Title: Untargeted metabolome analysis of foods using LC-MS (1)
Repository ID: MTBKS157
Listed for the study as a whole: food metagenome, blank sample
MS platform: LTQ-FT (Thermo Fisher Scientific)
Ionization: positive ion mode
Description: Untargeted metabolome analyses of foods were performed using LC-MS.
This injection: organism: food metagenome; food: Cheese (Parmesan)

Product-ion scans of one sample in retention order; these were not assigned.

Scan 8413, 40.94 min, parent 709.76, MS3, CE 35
{"data": [[489.408,10],[620.520,12],[647.969,21],[664.065,16],[668.901,33],[672.799,50],[677.203,100],[681.307,15],[693.860,17],[697.139,32]]}

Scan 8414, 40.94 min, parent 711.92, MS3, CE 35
{"data": [[309.950,33],[411.885,31],[426.166,14],[568.270,17],[663.499,15],[668.777,22],[678.388,19],[697.213,16],[701.719,100],[702.823,15]]}

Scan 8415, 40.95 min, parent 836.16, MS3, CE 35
{"data": [[681.927,56],[687.752,98],[691.323,51],[734.165,45],[738.645,100],[740.940,34],[790.700,36],[811.756,59],[823.160,53],[827.492,36]]}

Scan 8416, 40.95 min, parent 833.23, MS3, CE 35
{"data": [[687.522,37],[722.935,44],[758.569,30],[788.963,36],[792.468,35],[795.133,59],[815.639,99],[819.844,36],[821.495,42],[823.093,100]]}

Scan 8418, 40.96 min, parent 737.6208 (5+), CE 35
{"data": [[701.712,87],[705.861,46],[711.884,84],[751.451,50],[833.339,60],[855.620,71],[860.286,96],[945.931,100],[946.731,53],[1861.693,96]]}

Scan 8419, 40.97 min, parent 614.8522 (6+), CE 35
{"data": [[425.947,20],[588.682,29],[590.720,30],[593.543,52],[705.459,29],[708.618,21],[709.838,66],[710.521,22],[711.904,100],[734.706,26]]}

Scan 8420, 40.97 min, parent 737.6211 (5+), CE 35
{"data": [[702.081,56],[709.939,61],[711.871,71],[751.459,43],[855.542,68],[946.086,100],[1863.949,37],[1964.170,35],[1987.121,41],[1990.573,36]]}

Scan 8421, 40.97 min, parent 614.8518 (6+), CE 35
{"data": [[588.799,24],[590.505,22],[593.500,57],[705.839,26],[710.055,76],[711.915,100],[729.858,20],[734.772,26],[902.290,24],[1994.523,31]]}

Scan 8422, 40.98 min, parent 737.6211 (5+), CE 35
{"data": [[701.808,37],[709.865,52],[712.085,49],[751.451,31],[855.498,56],[860.209,48],[946.237,75],[1951.078,33],[1964.344,100],[1975.957,34]]}

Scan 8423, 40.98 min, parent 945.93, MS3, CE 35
{"data": [[751.578,60],[794.000,49],[815.524,39],[820.923,68],[827.357,37],[839.067,40],[860.074,59],[902.406,57],[908.055,34],[925.655,100]]}

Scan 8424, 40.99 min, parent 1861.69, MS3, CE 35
{"data": [[1673.137,10],[1744.071,12],[1778.035,31],[1802.326,26],[1805.578,11],[1823.691,100],[1830.460,16],[1842.538,7],[1850.319,12],[1854.375,6]]}

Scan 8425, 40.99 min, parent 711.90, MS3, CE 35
{"data": [[412.200,22],[425.951,12],[488.211,23],[609.336,13],[677.256,52],[677.954,10],[684.321,12],[694.995,19],[697.539,16],[701.697,100]]}

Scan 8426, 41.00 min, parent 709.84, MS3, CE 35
{"data": [[393.461,16],[419.943,15],[537.225,20],[618.729,16],[623.963,20],[627.972,21],[672.987,18],[677.148,100],[681.510,26],[695.093,28]]}

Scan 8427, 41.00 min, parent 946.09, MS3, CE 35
{"data": [[357.243,31],[794.137,24],[814.375,19],[821.614,25],[827.137,58],[828.070,19],[858.393,30],[896.686,36],[902.421,100],[925.887,23]]}

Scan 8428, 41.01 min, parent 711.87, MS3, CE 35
{"data": [[361.415,16],[414.411,10],[474.689,20],[507.613,13],[525.248,27],[642.851,16],[653.193,19],[676.765,42],[681.480,41],[701.785,100]]}

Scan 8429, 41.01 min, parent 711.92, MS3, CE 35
{"data": [[309.966,6],[367.660,7],[376.427,8],[411.484,9],[426.398,8],[532.824,9],[606.806,13],[677.032,40],[697.382,6],[701.867,100]]}

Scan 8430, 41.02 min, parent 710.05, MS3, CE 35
{"data": [[469.916,14],[569.423,22],[654.469,13],[668.978,20],[672.731,25],[677.075,100],[681.725,30],[691.276,27],[693.712,15],[697.030,29]]}

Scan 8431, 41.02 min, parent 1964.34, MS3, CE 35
{"data": [[1892.067,24],[1928.655,22],[1934.167,31],[1937.846,50],[1939.232,32],[1944.120,40],[1945.065,27],[1950.203,20],[1954.271,100],[1957.599,40]]}

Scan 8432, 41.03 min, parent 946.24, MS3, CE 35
{"data": [[456.325,39],[585.695,35],[747.593,50],[821.156,100],[828.188,39],[859.946,37],[902.528,53],[907.773,69],[909.113,36],[926.628,35]]}

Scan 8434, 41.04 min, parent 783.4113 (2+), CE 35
{"data": [[244.045,8],[507.183,6],[530.500,6],[643.760,6],[652.484,100],[1059.577,40],[1060.692,21],[1303.611,5],[1322.712,68],[1323.710,10]]}

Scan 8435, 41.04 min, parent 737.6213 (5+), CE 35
{"data": [[701.998,52],[709.979,100],[711.988,63],[751.432,58],[855.348,80],[860.475,45],[889.396,49],[945.825,89],[946.429,49],[1994.844,94]]}

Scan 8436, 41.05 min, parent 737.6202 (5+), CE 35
{"data": [[701.768,61],[710.040,68],[711.817,93],[751.417,53],[833.232,47],[855.214,46],[860.056,76],[940.281,43],[946.038,100],[1957.766,42]]}

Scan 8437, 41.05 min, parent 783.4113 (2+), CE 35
{"data": [[244.140,8],[530.574,7],[643.814,6],[652.610,100],[653.751,4],[1059.628,33],[1060.588,22],[1061.736,6],[1322.704,47],[1323.744,34]]}

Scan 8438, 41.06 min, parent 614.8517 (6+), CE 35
{"data": [[588.790,27],[590.670,40],[593.592,63],[684.715,19],[689.590,19],[705.634,23],[709.997,100],[711.840,86],[1939.545,25],[1967.436,27]]}

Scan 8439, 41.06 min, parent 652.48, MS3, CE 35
{"data": [[244.355,22],[245.186,5],[512.654,4],[521.395,10],[530.494,100],[570.639,10],[579.543,7],[643.911,17]]}

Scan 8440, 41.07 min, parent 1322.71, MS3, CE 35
{"data": [[502.474,16],[616.400,13],[915.628,27],[1060.286,16],[1078.608,39],[1159.692,20],[1223.724,15],[1294.754,87],[1304.560,71],[1305.662,100]]}

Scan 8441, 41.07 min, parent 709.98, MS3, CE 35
{"data": [[357.368,72],[398.584,39],[410.277,23],[438.427,54],[633.770,21],[659.812,33],[668.923,19],[671.703,41],[681.793,100],[693.732,83]]}

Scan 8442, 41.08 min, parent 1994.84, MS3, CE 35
{"data": [[1846.890,7],[1933.564,23],[1942.648,25],[1962.284,67],[1965.655,18],[1968.391,9],[1979.680,16],[1983.980,50],[1989.030,18],[1990.408,100]]}

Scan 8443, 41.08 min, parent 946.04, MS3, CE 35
{"data": [[795.444,35],[821.025,100],[821.801,20],[827.279,25],[861.729,20],[865.820,38],[896.715,61],[902.194,33],[907.217,32],[908.333,45]]}

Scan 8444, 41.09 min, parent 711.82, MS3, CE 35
{"data": [[316.307,9],[371.692,9],[418.047,10],[474.840,20],[573.568,21],[665.412,10],[676.902,19],[685.032,18],[697.772,72],[702.174,100]]}
